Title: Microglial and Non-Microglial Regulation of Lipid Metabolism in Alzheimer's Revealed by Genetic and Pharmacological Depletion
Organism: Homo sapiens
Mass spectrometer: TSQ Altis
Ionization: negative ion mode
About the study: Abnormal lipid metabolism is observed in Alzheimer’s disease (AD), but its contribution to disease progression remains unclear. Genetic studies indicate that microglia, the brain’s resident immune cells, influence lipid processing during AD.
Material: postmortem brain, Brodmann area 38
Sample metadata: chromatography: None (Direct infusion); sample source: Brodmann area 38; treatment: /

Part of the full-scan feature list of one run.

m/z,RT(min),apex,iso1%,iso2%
660.2,0.78,8.2e4,-,-
712.7,0.78,6.6e4,-,-
720.1,0.78,6.6e4,-,-
856.6,0.78,5.8e4,-,-
948.5,0.78,5.8e4,-,-
954.5,0.78,5.4e4,-,-
900.2,0.78,5.0e4,-,-
964.1,0.78,4.6e4,-,-
940.4,0.78,4.2e4,-,-
759.3,0.79,1.0e5,-,-
609.5,0.79,7.2e4,-,-
634.6,0.79,6.9e4,-,-
663.2,0.79,6.1e4,-,-
703.1,0.79,5.0e4,-,-
871.5,0.79,4.0e4,-,-
980.9,0.79,3.9e4,-,-
738.0,0.80,1.2e5,-,-
628.6,0.80,1.1e5,-,-
625.9,0.80,7.3e4,-,-
654.0,0.80,7.0e4,-,-
643.6,0.80,5.9e4,-,-
676.5,0.80,5.6e4,-,-
696.5,0.80,5.2e4,-,-
645.0,0.82,8.8e4,-,-
619.3,0.82,8.5e4,-,-
881.0,0.82,5.7e4,-,-
960.3,0.82,5.2e4,-,-
939.2,0.82,3.9e4,-,-
935.8,0.82,3.9e4,-,-
968.4,0.82,3.8e4,-,-
760.2,0.83,1.0e5,-,-
713.4,0.83,9.3e4,-,-
873.4,0.83,7.9e4,-,-
656.3,0.83,7.3e4,-,-
972.5,0.83,5.0e4,-,-
829.6,0.83,4.9e4,-,-
819.7,0.84,1.1e5,-,-
641.2,0.84,8.2e4,-,-
874.5,0.84,8.1e4,-,-
883.8,0.84,8.1e4,66,-
651.4,0.84,7.6e4,-,-
941.9,0.84,6.4e4,-,-
828.0,0.84,5.7e4,-,-
915.1,0.84,5.1e4,-,-
653.6,0.84,4.2e4,-,-
808.0,0.84,4.1e4,-,-
830.7,0.86,6.3e4,-,-
921.2,0.86,5.3e4,-,-
963.7,0.86,3.7e4,-,-
826.2,0.87,7.1e4,-,-
959.2,0.87,5.9e4,-,-
976.9,0.87,5.5e4,-,-
965.6,0.87,4.4e4,-,-
799.4,0.88,8.0e4,-,-
631.9,0.88,7.9e4,-,-
884.4,0.88,6.7e4,-,-
981.8,0.88,4.8e4,-,-
983.8,0.88,4.7e4,-,-
899.8,0.90,5.9e4,-,-
915.7,0.90,5.0e4,-,-
980.1,0.90,4.8e4,-,-
856.2,0.90,4.0e4,-,-
950.3,0.91,5.1e4,-,-
986.1,0.91,4.4e4,-,-
997.3,0.91,2.9e4,-,-
642.0,0.92,5.9e4,-,-
662.8,0.92,4.7e4,-,-
638.7,0.94,6.2e4,-,-
